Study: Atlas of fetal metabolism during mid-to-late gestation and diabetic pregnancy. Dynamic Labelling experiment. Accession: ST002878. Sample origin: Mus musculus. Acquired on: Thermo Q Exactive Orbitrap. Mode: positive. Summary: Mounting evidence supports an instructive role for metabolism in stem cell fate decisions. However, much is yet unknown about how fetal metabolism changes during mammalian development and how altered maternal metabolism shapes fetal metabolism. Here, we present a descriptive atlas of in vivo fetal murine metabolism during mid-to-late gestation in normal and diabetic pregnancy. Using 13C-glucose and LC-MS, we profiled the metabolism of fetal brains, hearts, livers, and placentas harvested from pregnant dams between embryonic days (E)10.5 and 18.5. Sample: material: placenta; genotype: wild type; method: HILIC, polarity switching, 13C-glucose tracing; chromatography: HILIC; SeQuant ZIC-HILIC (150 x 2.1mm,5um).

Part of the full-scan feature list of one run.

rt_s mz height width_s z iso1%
506 107.0857 1.7e4 125 - -
506 292.1017 1.5e4 32 - -
506 113.1092 1.3e4 252 - -
506 157.0970 1.1e4 235 - -
506 100.0396 7.7e3 16 - -
509 325.0421 6.7e4 19 - -
509 284.0523 6.1e4 19 - -
509 180.0868 3.9e4 16 - -
509 140.0106 3.2e4 26 - -
509 97.0286 3.1e4 13 - -
509 308.0632 2.8e4 16 - -
509 347.0242 2.4e4 9 - -
509 249.0627 2.0e4 16 - -
509 256.0745 1.8e4 22 - -
509 302.0628 1.7e4 19 - -
509 189.1232 1.5e4 32 - -
509 332.1555 1.5e4 16 - -
509 337.1522 1.3e4 22 - -
512 216.0140 1.2e5 19 - -
512 88.0761 8.5e4 29 - -
512 100.0218 3.8e4 26 - -
512 136.0481 3.3e4 26 - -
512 260.0523 3.1e4 16 - -
512 102.0285 2.2e4 19 - -
512 112.1082 2.2e4 41 - -
512 255.0640 1.8e4 19 - -
512 154.0860 1.6e4 102 - -
512 299.0736 1.5e4 19 - -
512 506.0129 1.5e4 13 - -
512 297.0669 1.5e4 16 - -
512 176.9616 1.4e4 19 - -
512 187.0183 1.3e4 26 - -
512 227.2228 1.2e4 16 - -
512 374.1201 1.1e4 19 - -
512 177.0543 8.1e3 39 - -
512 179.0637 7.5e3 42 - -
512 156.1017 7.3e3 42 - -
512 193.1581 7.1e3 35 - -
515 290.0196 1.1e5 13 - -
515 423.0777 1.1e5 13 - -
515 423.1297 1.0e5 16 - -
515 168.0653 9.2e4 16 - -
515 405.0083 7.9e4 19 - -
515 819.1226 6.7e4 13 - -
515 450.0175 6.4e4 19 - -
515 748.2961 5.0e4 19 1 28
515 234.0245 4.7e4 19 - -
515 210.1069 4.6e4 13 - -
515 639.0708 4.6e4 16 - -
515 293.0972 4.4e4 16 - -
515 126.0549 4.0e4 19 - -
515 112.1160 4.0e4 79 - -
515 372.1890 3.9e4 29 - -
515 194.0322 3.7e4 16 - -
515 652.0505 3.6e4 13 - -
515 614.1075 3.2e4 19 - -
515 207.0968 3.2e4 13 - -
515 213.0397 3.2e4 19 - -
515 195.0164 2.9e4 16 - -
515 145.1334 2.8e4 16 - -
515 841.1053 2.3e4 13 - -
515 422.0347 2.3e4 19 - -
515 426.9900 2.1e4 16 - -
515 305.1449 2.0e4 16 - -
515 96.0447 1.6e4 26 - -
515 171.0050 1.6e4 16 - -
515 646.0425 1.5e4 13 - -
515 189.0862 1.5e4 16 - -
515 141.0651 1.5e4 13 - -
515 158.0810 1.4e4 235 - -
515 257.0417 1.3e4 13 - -
515 230.0950 1.1e4 29 - -
515 140.0704 1.0e4 29 - -
515 319.1240 9.4e3 16 - -
515 472.6077 9.3e3 19 - -
515 150.0859 7.9e3 19 - -
518 212.1051 7.8e4 35 - -
518 242.0783 6.2e4 23 - -
518 241.0307 5.8e4 23 - -
518 239.0311 5.1e4 16 - -
518 611.0974 4.9e4 16 1 33
518 296.0635 3.6e4 23 - -
518 637.1344 3.2e4 10 - -
518 274.0912 3.1e4 19 - -
518 298.0699 2.1e4 16 - -
518 431.0452 1.8e4 19 - -
518 124.0393 1.8e4 22 - -
518 143.0717 1.7e4 13 - -
518 236.0956 1.7e4 26 - -
518 306.0478 1.5e4 23 - -
518 429.0558 1.5e4 13 - -
518 346.0401 1.4e4 13 - -
518 145.0686 1.4e4 16 - -
518 186.2215 1.3e4 48 - -
518 398.1282 1.2e4 16 - -
518 137.1323 9.7e3 48 - -
518 278.0863 9.5e3 16 - -
518 206.0664 9.1e3 16 - -
518 211.1689 8.2e3 82 - -
522 308.0901 5.5e4 119 - -
522 187.0709 4.9e4 19 - -
522 262.1502 4.2e4 19 - -
522 771.0873 3.7e4 13 - -
522 639.1223 3.3e4 26 - -
522 314.0837 2.3e4 16 - -
522 422.2229 2.2e4 19 - -
522 323.1803 2.1e4 13 - -
522 336.0469 2.0e4 13 - -
522 212.0341 1.5e4 13 - -
522 329.2004 1.3e4 13 - -
522 115.0696 1.0e4 32 - -
522 338.1433 5.6e3 36 - -
525 569.0542 7.9e4 13 - -
525 279.6854 5.4e4 19 2 27
525 272.0872 5.1e4 22 - -
525 546.0270 4.1e4 13 - -
525 315.0789 2.9e4 48 - -
525 710.0731 2.7e4 10 - -
525 292.1131 2.1e4 16 - -
525 142.0310 2.0e4 26 - -
525 143.1177 1.4e4 19 - -
525 499.1145 1.1e4 13 - -
525 84.0805 9.2e3 35 - -
525 153.0657 9.0e3 32 - -
525 121.1012 6.3e3 52 - -
528 315.1848 1.1e5 19 1 11
528 291.1542 7.6e4 19 - -
528 275.1706 6.7e4 22 - -
528 310.1681 6.2e4 19 - -
528 297.1743 5.3e4 19 - -
528 261.1548 4.7e4 13 - -
528 289.1610 4.3e4 13 - -
528 311.1714 3.4e4 19 - -
528 312.1749 3.3e4 16 - -
528 292.1575 2.8e4 19 - -
528 212.1113 1.9e4 35 - -
528 303.1766 1.7e4 16 - -
528 543.1308 1.6e4 22 - -
528 85.0288 1.6e4 68 - -
528 325.0916 1.6e4 16 - -
528 294.1641 1.6e4 16 - -
528 293.1608 1.5e4 16 - -
528 273.1438 1.5e4 13 - -
528 231.0262 1.4e4 19 - -
528 465.0765 1.4e4 26 - -
528 277.1386 1.2e4 16 - -
528 241.9853 1.1e4 26 - -
528 173.0554 1.0e4 16 - -
528 245.0762 1.0e4 19 - -
528 198.1235 9.4e3 39 - -
528 301.1499 9.4e3 19 - -
528 225.1229 7.5e3 45 - -
531 646.1936 1.1e5 22 1 25
531 527.1567 1.1e5 26 1 23
531 250.0503 1.1e5 19 - -
531 343.0111 9.2e4 19 - -
531 466.0194 6.1e4 19 - -
531 730.2352 5.7e4 19 1 32
531 268.1021 4.8e4 26 - -
531 349.0533 3.0e4 19 - -
531 490.0722 2.4e4 19 - -
531 74.0970 2.3e4 26 - -
531 469.1046 2.0e4 16 - -
531 488.0015 1.7e4 22 - -
531 668.1746 1.5e4 16 - -
531 161.9924 1.5e4 23 - -
531 364.9931 1.4e4 19 - -
531 146.1649 1.2e4 13 - -
531 405.1981 1.0e4 48 - -
531 369.0074 1.0e4 19 - -
531 301.1692 1.0e4 16 - -
531 468.0265 8.8e3 19 - -
531 290.0853 8.6e3 29 - -
531 131.1623 8.2e3 29 - -
531 375.0947 8.1e3 26 - -
534 522.2014 1.0e5 29 1 23
534 325.1119 7.9e4 32 1 14
534 706.1007 7.7e4 13 - -
534 137.0456 7.2e4 19 - -
534 219.1335 4.8e4 16 - -
534 589.0268 3.8e4 19 - -
534 787.2119 3.8e4 16 1 27
534 847.1198 3.8e4 13 - -
534 587.0642 3.7e4 19 - -
534 487.1645 3.2e4 29 1 22
534 730.0462 2.8e4 19 - -
534 728.0828 2.6e4 13 - -
534 179.9819 2.0e4 26 - -
534 143.0234 1.9e4 19 - -
534 295.1493 1.9e4 19 - -
534 335.1339 1.5e4 16 - -
534 431.0904 1.3e4 16 - -
534 212.1273 1.1e4 32 - -
534 505.1746 9.6e3 22 - -
534 222.1122 9.4e3 45 - -
534 342.1385 7.3e3 22 - -
534 278.0976 6.8e3 13 - -
534 220.1815 5.4e3 16 - -
537 220.0031 9.9e4 29 - -
537 120.9662 8.9e4 32 - -
537 446.0450 7.0e4 19 - -
537 221.0764 5.7e4 19 - -
537 233.1490 5.5e4 13 - -
537 130.0862 3.6e4 23 - -
537 142.0319 3.6e4 22 - -
537 247.1393 3.3e4 16 - -
537 290.1450 2.9e4 16 - -
537 145.0493 2.4e4 42 - -
537 112.1162 2.1e4 145 - -
537 205.0349 2.0e4 22 - -
537 319.1605 2.0e4 16 - -
537 423.1818 1.9e4 89 - -
537 708.2525 1.7e4 39 - -
537 304.1604 1.7e4 36 - -
537 476.0913 1.7e4 16 - -
537 142.0189 1.6e4 19 - -
537 259.1280 1.6e4 16 - -
537 213.1231 1.5e4 48 - -
537 215.1021 1.1e4 139 - -
537 212.1147 1.0e4 32 - -
537 559.1559 9.5e3 16 - -
537 397.1470 8.6e3 16 - -
537 426.1604 7.7e3 29 - -
537 372.0443 6.9e3 13 - -
537 97.0650 6.5e3 29 - -
537 294.2054 5.8e3 26 - -
537 314.1461 5.7e3 56 - -
541 223.0740 3.8e4 19 - -
541 545.9850 3.5e4 16 - -
541 422.9770 3.1e4 19 - -
541 327.0081 2.9e4 32 - -
541 248.0872 2.9e4 19 - -
541 244.0923 2.1e4 26 - -
541 444.9593 1.9e4 16 - -
541 567.9677 1.2e4 13 - -
541 305.1080 7.5e3 13 - -
541 213.0153 7.2e3 13 - -
541 117.0699 6.8e3 26 - -
544 335.0726 9.1e4 22 1 11
544 152.0703 3.9e4 20 1 16
544 110.0601 3.0e4 23 - -
544 253.0078 1.3e4 29 - -
544 298.1364 1.1e4 23 - -
544 105.0742 9.9e3 216 - -
544 261.0984 9.4e3 13 - -
547 260.1961 7.3e4 16 - -
547 293.0970 5.5e4 46 - -
547 185.9900 4.5e4 26 - -
547 299.9692 2.9e4 16 - -
547 401.9169 2.9e4 16 - -
547 379.9350 2.3e4 16 - -
547 402.0547 1.6e4 20 - -
547 283.9663 1.6e4 20 - -
547 321.9509 1.5e4 20 - -
547 124.9375 1.1e4 45 - -
547 99.0443 8.6e3 49 - -
547 424.0368 8.4e3 16 - -
551 104.1119 1.1e5 16 - -
551 104.1013 7.1e4 13 - -
551 112.0385 2.5e4 20 - -
551 115.0485 2.5e4 20 - -
551 256.9269 2.5e4 16 - -
551 262.1389 2.3e4 32 - -
551 112.1084 2.1e4 52 - -
551 278.9091 1.6e4 20 - -
551 282.0998 1.6e4 26 - -
551 336.8932 1.6e4 13 - -
551 111.0354 1.3e4 16 - -
551 247.1029 9.9e3 16 - -
551 423.8985 8.9e3 16 - -
551 81.0703 7.6e3 125 - -
551 94.0654 6.9e3 70 - -
554 88.0761 9.4e4 39 - -
554 283.0181 7.6e4 23 1 26
554 175.0822 7.6e4 13 - -
554 109.0285 6.6e4 23 - -
554 176.9612 5.0e4 59 - -
554 286.0281 2.9e4 20 - -
554 289.0380 2.5e4 20 - -
554 588.0851 2.5e4 13 - -
554 380.8567 2.0e4 16 - -
554 784.1555 1.9e4 16 - -
554 246.0359 1.9e4 23 - -
554 271.0682 1.3e4 20 - -
554 262.9063 1.1e4 19 - -
554 148.1148 1.1e4 29 - -
554 182.0842 1.0e4 26 - -
554 121.9661 8.8e3 222 - -
554 203.1133 7.9e3 13 - -
554 202.9573 7.6e3 13 - -
554 116.1070 7.4e3 53 - -
554 420.3177 6.2e3 43 - -
557 112.0506 9.2e4 23 - -
557 562.1532 8.9e4 19 1 20
557 631.1478 6.2e4 16 1 24
557 346.0401 5.2e4 19 - -
557 653.1287 2.1e4 16 - -
557 110.0319 2.0e4 20 - -
557 584.1349 2.0e4 16 - -
557 389.1305 1.4e4 13 - -
557 300.8909 9.2e3 70 - -
557 433.3297 6.8e3 53 - -
560 313.0286 3.6e4 20 - -
560 808.2460 2.0e4 26 - -
560 482.1961 1.8e4 19 - -
560 310.1123 1.6e4 20 - -
560 249.0460 1.5e4 26 - -
560 205.0816 1.3e4 13 - -
560 311.1158 9.9e3 13 - -
560 254.9380 5.3e3 20 - -
564 205.1544 1.1e5 16 - -
564 343.1907 1.1e5 20 - -
564 219.0048 7.4e4 20 - -
564 220.0082 3.5e4 20 - -
564 340.1810 3.0e4 16 - -
564 237.0150 2.8e4 20 - -
564 314.0318 1.8e4 16 - -
564 140.9945 1.7e4 13 - -
564 360.1389 1.1e4 20 - -
564 238.0185 1.1e4 16 - -
564 240.0255 1.1e4 13 - -
564 239.0217 1.0e4 13 - -
564 276.0464 1.0e4 13 - -
567 315.1848 9.7e4 20 - -
567 291.1543 6.3e4 20 1 34
567 273.0361 4.0e4 23 1 29
567 297.1744 3.8e4 16 - -
567 227.1150 3.7e4 13 - -
567 222.0149 3.1e4 20 - -
567 221.0114 2.8e4 20 - -
567 312.1746 2.7e4 16 - -
567 285.1201 2.2e4 40 - -
567 444.2689 2.1e4 20 - -
567 295.1493 1.9e4 16 - -
567 223.0182 1.8e4 16 - -
567 728.2792 1.5e4 16 - -
567 301.1689 1.4e4 16 - -
567 300.1910 1.3e4 13 - -
567 139.0388 1.2e4 13 - -
567 212.0736 1.1e4 20 - -
567 294.1640 1.0e4 16 - -
567 765.2025 1.0e4 29 - -
567 213.0476 9.1e3 13 - -
567 666.2429 8.2e3 13 - -
567 252.9925 7.4e3 13 - -
567 302.0628 7.0e3 16 - -
567 189.1232 6.9e3 20 - -
567 163.0597 6.7e3 20 - -
567 131.1623 5.7e3 33 - -
570 689.2088 1.1e5 29 1 29
570 350.2274 6.3e4 16 1 34
570 667.2267 5.8e4 23 1 26
570 191.0659 4.8e4 16 - -
570 325.1118 4.5e4 23 - -
570 356.2476 3.7e4 16 - -
570 265.1109 3.1e4 23 - -
570 487.1642 2.9e4 20 - -
570 649.0203 2.7e4 23 - -
570 649.2165 2.7e4 23 - -
570 189.1341 2.0e4 36 - -
570 346.1239 2.0e4 20 - -
570 122.0713 1.9e4 23 - -
570 455.0886 1.6e4 13 - -
570 112.1090 1.5e4 61 - -
570 303.0466 1.4e4 30 - -
570 567.0604 1.3e4 13 - -
570 181.0080 1.2e4 39 - -
570 307.0318 1.1e4 13 - -
570 671.0021 1.0e4 16 - -
570 705.1817 8.1e3 16 - -
570 339.3442 7.5e3 42 - -
570 184.0646 6.5e3 13 - -
573 212.0864 1.1e5 87 - -
573 205.1181 8.7e4 13 - -
573 506.0972 6.5e4 23 1 21
573 584.0872 6.4e4 20 1 35
573 117.1023 5.6e4 16 - -
573 97.0288 4.8e4 20 - -
573 589.0428 3.9e4 20 1 45
573 590.1074 2.8e4 20 - -
573 551.9656 2.7e4 23 - -
573 912.0027 2.2e4 16 - -
573 352.2341 2.2e4 16 - -
573 528.1048 2.1e4 20 - -
573 567.9680 2.1e4 20 - -
573 587.0972 2.1e4 16 - -
573 112.1082 1.8e4 101 - -
573 355.0728 1.5e4 20 - -
573 342.1383 1.5e4 20 - -
573 353.2374 1.4e4 13 - -
573 592.0527 1.3e4 20 1 49
573 292.9815 1.1e4 13 - -
573 226.1068 7.7e3 33 - -
573 290.0718 7.3e3 49 - -
573 546.0265 6.7e3 16 - -
573 127.0501 6.3e3 26 - -
573 215.1637 6.1e3 26 - -
573 180.1015 6.0e3 33 - -
573 124.0757 5.3e3 39 - -
577 136.0616 9.8e4 78 1 6
